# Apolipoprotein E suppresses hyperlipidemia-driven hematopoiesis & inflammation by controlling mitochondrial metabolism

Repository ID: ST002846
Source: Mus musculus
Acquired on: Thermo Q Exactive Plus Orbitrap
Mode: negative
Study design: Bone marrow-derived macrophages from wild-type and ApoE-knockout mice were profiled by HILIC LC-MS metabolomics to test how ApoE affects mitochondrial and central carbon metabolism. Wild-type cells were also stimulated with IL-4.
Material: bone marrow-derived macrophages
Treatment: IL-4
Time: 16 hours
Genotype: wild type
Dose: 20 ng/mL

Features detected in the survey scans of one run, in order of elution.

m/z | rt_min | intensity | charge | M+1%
160.9080 | 4.55 | 6.4e4 | - | -
179.0350 | 4.55 | 5.9e4 | - | -
143.9917 | 4.58 | 1.1e6 | - | -
159.9195 | 4.58 | 4.2e5 | - | -
181.0148 | 4.58 | 4.2e5 | - | -
61.9936 | 4.58 | 3.2e5 | - | -
130.9924 | 4.58 | 1.3e5 | - | -
123.0567 | 4.58 | 6.1e4 | - | -
162.9141 | 4.61 | 8.3e5 | - | -
212.8350 | 4.61 | 2.0e5 | - | -
119.0306 | 4.61 | 8.3e4 | - | -
221.0670 | 4.61 | 6.4e4 | - | -
62.0387 | 4.64 | 5.1e5 | - | -
210.2692 | 4.64 | 1.1e5 | - | -
66.0179 | 4.64 | 1.0e5 | - | -
223.0252 | 4.64 | 1.0e5 | - | -
146.7801 | 4.64 | 6.2e4 | - | -
153.0924 | 4.64 | 5.3e4 | - | -
164.9382 | 4.66 | 2.8e5 | - | -
61.9953 | 4.66 | 1.8e5 | - | -
550.7724 | 4.66 | 1.3e5 | - | -
139.0514 | 4.66 | 7.6e4 | - | -
142.0876 | 4.66 | 7.3e4 | - | -
285.1347 | 4.66 | 7.0e4 | - | -
255.0872 | 4.66 | 6.4e4 | - | -
191.0567 | 4.66 | 6.1e4 | - | -
61.9828 | 4.69 | 3.4e5 | - | -
219.0068 | 4.69 | 3.1e5 | - | -
209.8377 | 4.69 | 1.1e5 | - | -
292.1487 | 4.69 | 1.0e5 | - | -
208.0326 | 4.69 | 8.0e4 | - | -
619.7795 | 4.69 | 7.5e4 | - | -
62.0896 | 4.69 | 7.2e4 | - | -
60.0200 | 4.69 | 6.7e4 | - | -
62.0067 | 4.72 | 6.0e5 | - | -
62.0018 | 4.72 | 4.6e5 | - | -
61.9941 | 4.72 | 2.6e5 | - | -
304.0792 | 4.72 | 2.5e5 | - | -
163.9123 | 4.72 | 2.3e5 | - | -
129.0389 | 4.72 | 1.3e5 | - | -
